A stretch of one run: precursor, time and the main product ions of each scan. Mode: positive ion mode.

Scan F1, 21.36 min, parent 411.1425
198.965 | 682; 242.955 | 999; 283.060 | 65; 327.049 | 605; 411.142 | 81

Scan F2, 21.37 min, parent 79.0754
61.011 | 344; 62.019 | 84; 63.998 | 999

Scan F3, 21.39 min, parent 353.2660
61.038 | 40; 90.977 | 100; 116.980 | 39; 161.052 | 41; 308.295 | 122; 353.267 | 999

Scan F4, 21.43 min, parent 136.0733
59.940 | 158; 93.086 | 147; 136.076 | 999

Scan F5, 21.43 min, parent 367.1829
90.977 | 126; 299.196 | 999

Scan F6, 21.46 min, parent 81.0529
63.007 | 79; 64.014 | 21; 65.994 | 245; 79.054 | 19; 81.053 | 999

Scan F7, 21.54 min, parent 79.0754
61.011 | 335; 62.019 | 81; 63.998 | 999

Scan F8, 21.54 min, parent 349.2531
62.002 | 42; 208.063 | 129; 208.073 | 49; 240.152 | 999; 349.253 | 530

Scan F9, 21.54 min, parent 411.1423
198.965 | 661; 242.955 | 999; 283.059 | 63; 327.049 | 552; 411.143 | 112

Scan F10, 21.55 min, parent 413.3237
90.977 | 16; 171.005 | 28; 189.016 | 36; 198.965 | 5; 200.961 | 12; 244.951 | 14; 301.141 | 93; 329.044 | 8; 413.324 | 999

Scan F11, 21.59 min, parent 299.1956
51.909 | 41; 62.982 | 45; 69.053 | 38; 153.133 | 43; 207.929 | 151; 299.197 | 999

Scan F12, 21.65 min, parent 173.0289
116.966 | 52; 130.982 | 80; 144.998 | 100; 156.998 | 70; 159.013 | 999; 173.029 | 268

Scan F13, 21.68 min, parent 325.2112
142.939 | 657; 325.212 | 999

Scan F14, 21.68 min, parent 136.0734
109.011 | 159; 136.076 | 999

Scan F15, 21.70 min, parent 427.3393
208.245 | 23; 324.326 | 411; 367.199 | 23; 427.340 | 999

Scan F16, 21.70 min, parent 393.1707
62.982 | 83; 90.977 | 58; 142.939 | 301; 295.204 | 269; 325.085 | 286; 325.143 | 205; 325.212 | 999; 325.234 | 47; 347.166 | 57; 375.160 | 130

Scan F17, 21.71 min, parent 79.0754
61.011 | 341; 62.019 | 76; 63.998 | 999

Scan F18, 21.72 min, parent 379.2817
86.941 | 114; 106.951 | 277; 142.939 | 199; 201.088 | 111; 225.976 | 101; 237.052 | 116; 281.187 | 239; 311.127 | 133; 314.122 | 102; 379.282 | 999

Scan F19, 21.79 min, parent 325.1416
142.939 | 999; 325.142 | 130

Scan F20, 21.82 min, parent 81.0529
54.042 | 10; 63.007 | 76; 64.015 | 17; 65.994 | 219; 79.054 | 15; 81.053 | 999

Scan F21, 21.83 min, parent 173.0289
116.966 | 54; 130.982 | 95; 144.998 | 99; 156.998 | 62; 159.013 | 999; 173.029 | 281

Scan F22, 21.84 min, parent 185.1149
63.943 | 39; 82.888 | 45; 102.036 | 36; 111.879 | 33; 113.138 | 33; 129.018 | 49; 139.043 | 70; 157.101 | 78; 170.109 | 42; 185.115 | 999

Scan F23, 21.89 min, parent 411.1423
198.965 | 692; 242.955 | 999; 283.059 | 56; 327.049 | 543; 411.142 | 92

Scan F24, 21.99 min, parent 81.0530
63.007 | 85; 64.014 | 19; 65.994 | 244; 79.054 | 14; 81.053 | 999

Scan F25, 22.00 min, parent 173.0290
116.966 | 46; 130.982 | 92; 144.998 | 104; 156.998 | 53; 159.014 | 999; 173.029 | 284

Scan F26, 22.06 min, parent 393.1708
142.939 | 999; 207.092 | 62; 207.159 | 69; 295.204 | 230; 325.085 | 199; 325.142 | 583; 347.167 | 47; 375.160 | 80

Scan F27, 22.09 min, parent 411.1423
62.982 | 40; 198.965 | 707; 242.955 | 999; 283.059 | 75; 327.049 | 612; 411.144 | 83

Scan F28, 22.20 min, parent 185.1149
128.157 | 36; 129.019 | 40; 139.043 | 79; 142.855 | 34; 157.101 | 36; 185.115 | 999

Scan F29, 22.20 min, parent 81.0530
63.007 | 84; 64.014 | 22; 65.994 | 239; 79.054 | 12; 81.053 | 999

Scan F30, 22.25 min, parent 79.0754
61.011 | 336; 62.019 | 85; 63.998 | 999

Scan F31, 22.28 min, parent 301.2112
70.008 | 20; 85.973 | 21; 95.074 | 21; 155.172 | 19; 189.017 | 29; 237.152 | 20; 301.213 | 999

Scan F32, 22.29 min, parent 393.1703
142.939 | 999; 207.092 | 46; 208.150 | 67; 281.172 | 155; 295.204 | 190; 325.085 | 300; 325.142 | 502; 375.160 | 108

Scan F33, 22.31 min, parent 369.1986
90.977 | 245; 301.212 | 999; 327.078 | 47

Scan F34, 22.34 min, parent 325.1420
142.939 | 999; 325.143 | 92

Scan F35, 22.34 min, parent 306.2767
55.058 | 412; 95.942 | 415; 211.030 | 500; 306.277 | 999

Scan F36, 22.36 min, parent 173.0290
116.967 | 42; 130.982 | 90; 144.998 | 106; 156.998 | 48; 159.014 | 999; 173.029 | 267

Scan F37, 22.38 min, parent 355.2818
57.070 | 18; 91.058 | 20; 142.939 | 399; 285.010 | 18; 355.282 | 999

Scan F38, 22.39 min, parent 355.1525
91.058 | 22; 142.939 | 510; 355.153 | 999

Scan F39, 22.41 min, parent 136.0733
136.022 | 999; 136.062 | 62; 136.076 | 134; 136.112 | 209

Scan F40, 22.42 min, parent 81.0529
63.007 | 80; 64.015 | 17; 65.994 | 225; 79.054 | 12; 81.053 | 999

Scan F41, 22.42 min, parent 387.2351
72.028 | 7; 83.005 | 7; 193.065 | 18; 207.092 | 46; 315.178 | 14; 327.100 | 10; 329.193 | 12; 355.153 | 22; 362.725 | 7; 387.235 | 999

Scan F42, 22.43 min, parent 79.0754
61.011 | 338; 62.019 | 83; 63.998 | 999

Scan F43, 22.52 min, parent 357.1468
126.076 | 12; 142.939 | 80; 144.935 | 36; 144.943 | 18; 207.936 | 32; 258.028 | 15; 325.085 | 33; 325.141 | 14; 351.107 | 12; 357.147 | 999

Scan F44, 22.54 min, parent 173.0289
116.966 | 59; 130.982 | 98; 144.998 | 110; 156.998 | 63; 159.013 | 999; 173.029 | 281

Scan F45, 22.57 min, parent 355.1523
142.939 | 532; 355.153 | 999

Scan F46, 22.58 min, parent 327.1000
57.070 | 7; 89.060 | 9; 144.935 | 11; 255.157 | 13; 327.101 | 999

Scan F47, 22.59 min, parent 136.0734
73.894 | 172; 136.076 | 999

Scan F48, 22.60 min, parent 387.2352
62.982 | 9; 192.081 | 10; 193.065 | 21; 207.092 | 73; 208.753 | 14; 315.179 | 14; 327.102 | 9; 329.193 | 14; 355.153 | 43; 387.236 | 999

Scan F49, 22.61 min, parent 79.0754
61.011 | 340; 62.019 | 84; 63.998 | 999

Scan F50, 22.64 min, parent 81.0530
63.007 | 73; 64.014 | 19; 65.994 | 215; 79.054 | 14; 81.053 | 999

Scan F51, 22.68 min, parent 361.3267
62.982 | 193; 71.059 | 139; 129.018 | 337; 129.105 | 157; 141.944 | 147; 193.242 | 148; 280.242 | 150; 281.019 | 144; 329.097 | 232; 361.327 | 999

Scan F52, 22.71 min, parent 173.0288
116.966 | 54; 130.982 | 96; 144.998 | 91; 156.998 | 53; 159.013 | 999; 173.029 | 276

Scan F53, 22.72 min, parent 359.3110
287.183 | 54; 327.100 | 999; 359.314 | 146

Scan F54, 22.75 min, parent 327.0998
71.086 | 7; 71.925 | 7; 89.060 | 11; 98.016 | 7; 128.070 | 6; 144.935 | 7; 172.008 | 7; 204.209 | 7; 255.157 | 19; 327.100 | 999

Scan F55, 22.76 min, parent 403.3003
186.138 | 43; 240.152 | 425; 241.160 | 44; 331.173 | 91; 331.210 | 999; 403.301 | 235

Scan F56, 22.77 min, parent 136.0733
73.080 | 192; 136.076 | 999

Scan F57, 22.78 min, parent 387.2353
153.103 | 9; 193.065 | 14; 207.092 | 71; 207.854 | 22; 207.864 | 11; 285.009 | 9; 315.178 | 16; 329.194 | 9; 355.153 | 44; 387.235 | 999

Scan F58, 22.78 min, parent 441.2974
116.020 | 32; 171.005 | 60; 210.807 | 31; 230.026 | 31; 305.170 | 47; 315.157 | 268; 325.826 | 39; 360.219 | 31; 395.037 | 32; 441.295 | 999

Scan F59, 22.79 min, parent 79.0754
61.011 | 344; 62.019 | 82; 63.998 | 999

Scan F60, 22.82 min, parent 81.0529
63.007 | 73; 64.014 | 15; 64.986 | 9; 65.994 | 213; 79.054 | 13; 81.053 | 999

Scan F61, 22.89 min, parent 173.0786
116.966 | 44; 130.982 | 80; 144.998 | 115; 156.998 | 65; 159.013 | 999; 173.079 | 681

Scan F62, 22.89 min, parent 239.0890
60.937 | 36; 63.995 | 39; 100.009 | 36; 121.906 | 37; 158.854 | 42; 229.817 | 42; 239.090 | 999

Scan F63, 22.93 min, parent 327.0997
53.955 | 7; 57.070 | 19; 66.987 | 7; 89.060 | 12; 144.935 | 15; 180.974 | 7; 233.036 | 8; 255.157 | 25; 327.101 | 999

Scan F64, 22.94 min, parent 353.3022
80.948 | 23; 90.977 | 38; 97.861 | 19; 142.939 | 34; 216.034 | 20; 290.909 | 19; 308.295 | 42; 347.869 | 22; 353.303 | 999

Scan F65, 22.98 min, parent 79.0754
61.011 | 340; 62.019 | 84; 63.998 | 999

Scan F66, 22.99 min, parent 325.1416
86.097 | 85; 142.939 | 999; 325.142 | 435

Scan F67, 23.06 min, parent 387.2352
91.970 | 7; 142.939 | 9; 193.065 | 28; 193.085 | 10; 207.092 | 76; 293.882 | 8; 315.179 | 18; 329.194 | 14; 355.152 | 37; 387.236 | 999

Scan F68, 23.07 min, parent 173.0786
116.966 | 54; 130.982 | 110; 144.998 | 115; 156.998 | 70; 159.014 | 999; 173.079 | 605

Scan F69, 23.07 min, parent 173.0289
116.966 | 55; 130.982 | 84; 144.998 | 110; 156.998 | 62; 159.013 | 999; 173.029 | 268

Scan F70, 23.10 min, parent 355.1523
142.939 | 475; 275.196 | 24; 355.153 | 999

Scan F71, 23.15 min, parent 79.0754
61.011 | 342; 62.019 | 86; 63.998 | 999

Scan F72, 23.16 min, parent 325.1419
142.939 | 999; 325.142 | 372

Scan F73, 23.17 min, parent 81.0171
63.007 | 211; 64.014 | 60; 65.994 | 647; 79.054 | 27; 81.017 | 999

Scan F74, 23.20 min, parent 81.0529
54.042 | 9; 63.007 | 76; 64.015 | 18; 65.994 | 221; 79.054 | 11; 81.053 | 999

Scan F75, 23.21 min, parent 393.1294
142.939 | 516; 325.142 | 999

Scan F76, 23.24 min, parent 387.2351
192.081 | 15; 193.065 | 37; 193.084 | 16; 207.092 | 97; 208.773 | 16; 285.010 | 11; 315.179 | 18; 355.069 | 12; 355.154 | 17; 387.236 | 999

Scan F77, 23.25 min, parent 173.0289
116.966 | 47; 130.982 | 86; 144.998 | 102; 156.998 | 53; 159.013 | 999; 173.029 | 268

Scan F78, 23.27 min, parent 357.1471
87.871 | 14; 88.026 | 14; 142.939 | 204; 144.934 | 17; 167.098 | 15; 181.951 | 15; 184.044 | 16; 200.862 | 16; 325.142 | 131; 357.148 | 999

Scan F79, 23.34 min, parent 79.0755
61.011 | 334; 62.019 | 85; 63.998 | 999

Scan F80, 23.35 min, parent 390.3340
360.324 | 999; 390.331 | 65

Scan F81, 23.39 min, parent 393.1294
142.939 | 462; 325.142 | 999

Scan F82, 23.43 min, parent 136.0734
94.065 | 173; 98.134 | 152; 136.076 | 999

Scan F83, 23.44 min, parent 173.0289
116.967 | 48; 130.982 | 102; 144.998 | 97; 156.998 | 57; 159.014 | 999; 173.029 | 271

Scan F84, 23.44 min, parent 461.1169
90.977 | 65; 142.939 | 208; 325.142 | 999; 389.251 | 207

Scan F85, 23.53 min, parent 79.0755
61.011 | 338; 62.019 | 84; 63.998 | 999

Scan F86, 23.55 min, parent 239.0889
50.047 | 42; 55.073 | 42; 75.983 | 43; 109.977 | 45; 136.125 | 43; 147.815 | 49; 151.057 | 44; 207.218 | 189; 239.089 | 999

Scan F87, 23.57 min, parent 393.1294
142.939 | 462; 325.142 | 999

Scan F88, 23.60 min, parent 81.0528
54.042 | 10; 63.007 | 74; 64.015 | 18; 65.994 | 243; 79.054 | 17; 81.053 | 999

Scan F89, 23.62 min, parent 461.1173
90.977 | 57; 142.939 | 229; 325.142 | 999; 389.251 | 155

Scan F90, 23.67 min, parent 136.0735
58.045 | 210; 62.030 | 226; 82.005 | 213; 83.062 | 234; 136.076 | 999

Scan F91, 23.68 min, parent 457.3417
120.966 | 999; 202.134 | 43; 221.108 | 65; 227.201 | 44; 233.092 | 782; 249.114 | 65; 345.216 | 262

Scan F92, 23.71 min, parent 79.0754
61.011 | 339; 62.019 | 85; 63.998 | 999

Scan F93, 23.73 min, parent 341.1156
67.066 | 24; 90.977 | 47; 93.939 | 25; 109.102 | 32; 142.939 | 31; 195.047 | 28; 341.117 | 999

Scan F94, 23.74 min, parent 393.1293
142.939 | 484; 325.142 | 999

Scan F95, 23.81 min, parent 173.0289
116.967 | 51; 130.982 | 110; 144.998 | 100; 156.998 | 67; 159.014 | 999; 173.029 | 276

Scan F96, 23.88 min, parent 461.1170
90.977 | 63; 142.939 | 198; 325.142 | 999; 389.251 | 139

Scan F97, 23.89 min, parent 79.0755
61.011 | 331; 62.019 | 80; 63.998 | 999

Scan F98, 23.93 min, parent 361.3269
69.897 | 76; 73.074 | 80; 96.102 | 71; 189.906 | 71; 223.842 | 73; 233.800 | 73; 245.283 | 72; 289.160 | 77; 318.183 | 73; 361.327 | 999

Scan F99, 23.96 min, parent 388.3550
76.970 | 45; 89.060 | 55; 94.030 | 42; 193.066 | 54; 193.987 | 44; 208.095 | 62; 266.942 | 46; 315.231 | 42; 378.878 | 44; 388.355 | 999

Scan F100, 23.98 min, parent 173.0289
116.966 | 49; 130.982 | 93; 144.998 | 100; 156.998 | 56; 159.013 | 999; 173.029 | 260

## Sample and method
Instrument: Q Exactive HF
Extract: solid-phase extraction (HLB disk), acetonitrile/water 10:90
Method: LC-HRMS Q Exactive HF, positive mode
Setting: river, Luxembourg monitoring
Material: river surface water
Project: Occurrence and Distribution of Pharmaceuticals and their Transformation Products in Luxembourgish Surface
